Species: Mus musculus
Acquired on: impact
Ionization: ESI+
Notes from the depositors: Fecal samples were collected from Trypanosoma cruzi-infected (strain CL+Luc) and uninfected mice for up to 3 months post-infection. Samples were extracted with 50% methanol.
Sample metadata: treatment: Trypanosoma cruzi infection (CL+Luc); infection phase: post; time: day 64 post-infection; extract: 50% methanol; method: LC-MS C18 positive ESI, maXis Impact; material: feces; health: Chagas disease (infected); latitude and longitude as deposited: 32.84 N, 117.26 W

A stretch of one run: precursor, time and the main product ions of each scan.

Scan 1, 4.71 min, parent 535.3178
85.0338 15
121.1059 12
126.0267 48
133.1060 9
135.1214 9
137.1009 9
144.1068 18
147.1211 10
213.1680 9
249.1888 43
351.2193 9
409.3085 16
410.2927 100
411.2968 29

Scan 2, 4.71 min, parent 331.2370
105.0756 51
107.0909 40
119.0905 52
133.1066 49
135.1214 51
145.1061 40
147.1205 51
151.0812 77
159.1217 73
161.1383 100
185.1361 42
267.2143 49
295.2101 43
313.2180 46

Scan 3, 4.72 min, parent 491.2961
149.0996 22
180.1070 51
190.0537 15
204.0691 37
245.1564 22
258.1906 23
287.1670 21
367.1312 59
368.1387 25
369.1463 36
387.1873 17
405.1983 18
419.2632 100
420.2670 25

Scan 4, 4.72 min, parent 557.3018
120.0841 30
137.0645 27
144.1058 33
148.0083 98
150.0621 34
192.1054 73
267.1726 24
305.1868 24
373.2005 33
396.1823 25
432.2766 27
498.2138 46
554.2484 100
555.2511 45

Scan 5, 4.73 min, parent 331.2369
93.0748 35
95.0903 42
105.0747 41
119.0905 42
131.0896 42
133.0692 33
133.1060 42
135.1220 37
145.1059 38
147.1222 41
151.0806 64
159.1208 56
161.1369 100
313.2206 40

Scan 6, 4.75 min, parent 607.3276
124.0810 6
164.0750 4
180.1063 100
181.1092 12
182.0855 10
287.1408 4
303.1733 52
304.1758 9
357.1837 16
358.1903 17
359.1972 5
482.2311 12
483.2750 4
484.2743 4

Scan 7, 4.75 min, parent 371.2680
105.0747 53
107.0903 60
119.0910 47
121.1061 55
145.1061 90
147.1209 61
157.1051 59
159.1222 100
173.1372 55
199.1529 57
211.1517 54
261.1864 51
353.2525 81
355.2655 88

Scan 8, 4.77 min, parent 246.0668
130.0333 18
130.0704 13
158.0644 59
159.0317 21
159.0720 17
160.0803 26
169.0572 50
170.0647 15
175.0473 21
202.0369 100
203.0429 36
204.0525 36
216.0518 32
228.0514 45

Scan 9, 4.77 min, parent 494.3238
136.0805 25
161.0641 20
245.1578 62
258.1881 51
277.2191 21
287.1672 80
304.1920 24
312.1990 100
313.1832 33
330.2091 47
376.2156 26
412.2887 28
419.2628 21
491.2823 32

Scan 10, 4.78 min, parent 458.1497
147.1221 6
180.1049 9
228.0517 100
229.0536 17
230.0509 6
256.0461 49
257.0492 9
274.0561 8
315.0833 35
316.0858 9
351.1874 8
389.2173 6
389.2502 8
456.2697 6

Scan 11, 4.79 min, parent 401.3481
72.0858 35
95.0895 18
109.1056 16
228.0508 18
242.1774 16
267.2348 22
348.2928 44
349.2954 15
365.3180 21
366.3036 100
367.3060 25
383.3294 66
384.3130 32
399.2377 18

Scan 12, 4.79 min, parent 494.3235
136.0822 13
165.0586 15
180.1057 26
204.0687 57
245.1578 24
258.1886 24
287.1684 43
312.1991 100
313.1883 38
330.2096 51
331.0867 15
376.2135 26
395.2599 12
412.2877 13

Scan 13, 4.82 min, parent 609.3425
124.0805 6
164.0737 3
180.1060 100
181.1095 11
182.0851 7
287.1418 4
303.1735 38
304.1770 8
317.1522 2
482.2325 3
484.2469 7
485.2482 2

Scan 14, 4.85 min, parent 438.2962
85.0339 55
103.0802 10
123.0487 92
124.0527 9
131.0755 43
144.1069 13
149.0635 7
163.0799 16
249.1897 23
250.1916 6
277.1830 100
278.1862 19
295.1927 7
379.2146 22

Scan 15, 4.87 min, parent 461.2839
389.2539 100
390.2573 22
391.2601 3

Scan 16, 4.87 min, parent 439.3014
85.0344 26
103.0811 20
117.0962 6
123.0494 41
124.0523 4
131.0750 100
132.0784 8
137.0644 5
144.1059 5
231.1173 11
249.1883 8
277.1827 39
278.1886 4
379.2147 8

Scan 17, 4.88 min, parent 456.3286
103.0799 9
110.0767 4
117.0956 3
131.0751 51
132.0782 2
189.1149 3
331.2111 2
389.2538 100
454.3283 8

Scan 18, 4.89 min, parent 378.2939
72.0872 14
119.0909 18
121.1072 22
131.0927 15
145.1053 12
147.0871 13
147.1212 12
173.1010 17
263.0858 100
281.0954 31
309.0920 16
342.2480 21
359.0874 12
359.2712 22

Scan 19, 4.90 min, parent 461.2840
389.2540 100
390.2576 24
391.2592 3

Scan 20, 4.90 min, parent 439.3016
59.0577 5
85.0338 5
103.0804 28
123.0499 10
131.0751 100
132.0784 6
137.0645 31
151.0803 4
247.1272 4
250.1461 4
277.1835 8
308.0692 20
325.1104 5
351.0906 9

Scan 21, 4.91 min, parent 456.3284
103.0807 9
117.0966 2
131.0747 36
132.0768 4
309.0906 5
327.1022 2
351.1842 2
369.2009 2
389.2541 100
454.3294 4

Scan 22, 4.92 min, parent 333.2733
81.0753 61
93.0751 27
95.0911 100
107.0910 44
109.1066 52
121.1062 44
123.1213 24
133.1061 22
135.1215 35
147.1218 19
149.1379 22
161.1383 20
261.2248 44
279.2359 60

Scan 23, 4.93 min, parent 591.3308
299.1428 27
300.1458 5
343.1689 3
346.1939 3
348.2101 8
392.2004 5
406.2160 7
421.2378 7
464.2211 34
465.2270 31
466.2364 100
467.2395 32
468.2437 5
589.3044 12

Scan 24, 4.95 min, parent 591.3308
299.1422 32
300.1455 6
343.1675 14
344.1742 10
348.2097 8
392.1989 4
406.2149 10
421.2384 8
464.2197 33
465.2264 33
466.2355 100
467.2392 33
468.2448 8
589.3019 11

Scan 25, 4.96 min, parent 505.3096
109.1065 3
115.0905 3
116.0756 3
121.1059 3
147.1217 2
149.1001 2
157.1065 2
173.1375 3
355.2684 6
373.2769 3
433.2796 100
434.2817 21
489.3692 5
503.3014 4

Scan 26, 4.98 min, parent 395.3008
147.0843 43
151.0796 47
163.0790 43
175.0798 44
175.1160 28
203.1114 27
227.1844 27
245.1923 46
255.1777 31
273.1879 34
330.2449 94
359.2721 71
360.2582 47
377.2828 100

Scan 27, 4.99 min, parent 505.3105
147.1212 10
156.0705 5
159.1207 6
182.0853 6
184.0631 7
200.0950 11
228.0876 5
269.1484 5
313.1779 10
433.2791 100
434.2805 27
435.2855 6
447.2955 10
503.2986 12

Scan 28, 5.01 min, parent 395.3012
147.0851 54
151.0795 46
161.1006 31
163.0795 52
175.0795 44
175.1162 36
203.1096 26
245.1940 58
255.1779 28
273.1885 54
330.2458 100
359.2722 85
360.2597 48
377.2837 95

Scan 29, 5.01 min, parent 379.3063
72.0871 46
81.0757 26
95.0900 28
113.0646 23
119.0897 27
133.1059 34
147.0849 24
203.1820 23
245.1933 39
263.2040 32
344.2606 78
361.2888 55
362.2726 100
363.2741 25

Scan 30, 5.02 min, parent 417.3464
107.0911 20
132.0158 39
135.1229 18
145.1051 23
147.1214 20
159.1207 22
173.1368 16
175.1527 17
187.0827 28
227.1831 18
230.1248 100
373.1927 16
381.3166 37
399.3288 31
